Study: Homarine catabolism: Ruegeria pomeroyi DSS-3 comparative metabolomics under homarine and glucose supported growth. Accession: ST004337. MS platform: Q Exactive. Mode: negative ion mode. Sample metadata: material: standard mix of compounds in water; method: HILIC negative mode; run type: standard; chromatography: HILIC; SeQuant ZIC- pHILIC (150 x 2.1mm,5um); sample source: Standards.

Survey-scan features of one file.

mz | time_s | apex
66.008 | 787 | 1.9e5
124.050 | 787 | 1.6e5
107.024 | 787 | 1.5e5
108.019 | 787 | 1.4e5
97.039 | 787 | 1.3e5
116.024 | 787 | 7.1e4
113.034 | 787 | 6.8e4
69.008 | 787 | 6.4e4
120.019 | 787 | 6.4e4
123.019 | 787 | 5.9e4
138.030 | 787 | 5.7e4
160.062 | 787 | 5.0e4
139.050 | 787 | 4.9e4
127.050 | 787 | 4.9e4
110.043 | 787 | 4.8e4
150.030 | 787 | 4.8e4
140.046 | 787 | 4.7e4
115.014 | 787 | 3.9e4
82.040 | 788 | 2.0e5
133.984 | 788 | 6.1e4
84.019 | 788 | 5.6e4
165.077 | 788 | 4.8e4
72.992 | 788 | 4.0e4
146.054 | 788 | 3.8e4
172.976 | 789 | 9.0e4
198.956 | 789 | 4.7e4
322.918 | 789 | 4.2e4
144.974 | 790 | 3.9e4
68.994 | 790 | 3.8e4
200.094 | 791 | 5.7e4
210.078 | 791 | 4.4e4
122.966 | 791 | 3.7e4
61.017 | 792 | 8.1e4
214.933 | 792 | 4.1e4
131.035 | 793 | 2.1e5
148.961 | 793 | 1.0e5
202.073 | 793 | 8.1e4
108.056 | 793 | 7.0e4
173.046 | 793 | 6.7e4
146.035 | 793 | 6.1e4
